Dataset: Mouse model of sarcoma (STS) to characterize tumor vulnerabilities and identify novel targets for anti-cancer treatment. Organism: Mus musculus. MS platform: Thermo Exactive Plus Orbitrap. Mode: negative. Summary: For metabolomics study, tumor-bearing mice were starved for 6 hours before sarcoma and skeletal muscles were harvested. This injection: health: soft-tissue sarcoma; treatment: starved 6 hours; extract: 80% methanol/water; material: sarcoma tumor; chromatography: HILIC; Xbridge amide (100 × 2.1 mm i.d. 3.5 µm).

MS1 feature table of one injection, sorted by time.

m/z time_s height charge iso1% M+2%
126.905 99 1.9e5 - - -
202.030 99 1.8e5 - - -
134.047 99 1.5e5 - - -
447.135 99 9.5e4 1 26 -
769.507 99 9.3e4 1 53 -
819.521 99 8.8e4 1 50 -
185.028 99 4.8e4 - - -
244.029 99 4.6e4 - - -
461.249 99 4.1e4 - - -
743.489 99 1.9e4 - - -
343.228 100 2.0e5 1 32 -
239.129 100 1.5e5 - - -
157.087 100 1.3e5 - - -
267.197 100 8.4e4 - - -
137.024 100 8.3e4 - - -
171.012 100 7.7e4 - - -
385.236 100 7.2e4 - - -
283.244 100 5.8e4 - - -
449.151 100 5.4e4 - - -
334.076 100 5.4e4 - - -
163.113 100 4.1e4 - - -
154.064 100 3.4e4 - - -
209.155 100 3.3e4 - - -
795.520 100 3.3e4 - - -
175.025 100 2.4e4 - - -
143.071 100 2.2e4 - - -
119.035 100 1.5e4 - - -
249.186 102 3.0e5 1 18 -
275.202 102 2.8e5 1 24 -
237.150 102 2.7e5 - - -
153.982 102 1.6e5 - - -
247.171 102 1.5e5 - - -
345.244 102 1.2e5 - - -
96.960 102 1.1e5 - - -
243.196 102 8.2e4 - - -
75.810 102 6.6e4 - - -
227.997 102 5.5e4 - - -
155.071 102 3.5e4 - - -
323.260 102 3.5e4 - - -
203.997 102 3.4e4 - - -
124.991 103 3.9e5 - - -
237.186 103 3.6e5 - - -
269.213 103 2.8e5 1 10 -
355.264 103 2.3e5 1 27 -
213.186 103 1.6e5 - - -
221.155 103 1.6e5 - - -
361.237 103 1.5e5 - - -
771.522 103 1.5e5 1 42 -
239.202 103 1.4e5 - - -
420.251 103 1.3e5 - - -
678.489 103 1.3e5 1 60 -
321.243 103 1.2e5 - - -
317.213 103 1.2e5 - - -
265.218 103 1.1e5 - - -
375.222 103 1.1e5 - - -
236.106 103 8.9e4 - - -
559.474 103 8.5e4 - - -
211.170 103 7.7e4 - - -
270.208 103 6.8e4 - - -
180.034 103 5.8e4 - - -
291.196 103 5.7e4 - - -
221.082 103 5.1e4 - - -
509.457 103 4.9e4 - - -
557.457 103 4.8e4 - - -
557.290 103 4.5e4 - - -
70.060 103 2.0e4 - - -
654.487 104 2.9e5 1 46 -
116.934 104 2.4e5 - - -
185.155 104 2.0e5 - - -
215.165 104 1.5e5 - - -
535.472 104 1.4e5 1 44 -
195.139 104 1.4e5 - - -
531.272 104 1.1e5 - - -
244.137 104 1.0e5 - - -
363.252 104 8.8e4 - - -
628.471 104 6.8e4 - - -
185.061 104 5.2e4 - - -
71.012 104 4.7e4 - - -
83.050 104 3.2e4 - - -
509.288 105 3.9e5 1 40 -
271.228 105 3.4e5 - - -
213.150 105 3.0e5 - - -
112.052 105 2.3e5 - - -
351.220 105 2.0e5 - - -
337.237 105 1.9e5 - - -
511.473 105 1.7e5 1 27 -
209.118 105 1.4e5 - - -
286.091 105 1.0e5 - - -
210.107 105 8.8e4 - - -
561.489 105 8.5e4 - - -
183.139 105 8.2e4 - - -
749.501 105 7.9e4 - - -
335.221 105 6.9e4 - - -
279.124 105 6.7e4 - - -
115.004 105 6.1e4 - - -
533.456 105 6.1e4 - - -
235.170 105 5.7e4 - - -
333.113 105 5.5e4 - - -
416.022 105 5.5e4 - - -
313.079 105 5.5e4 - - -
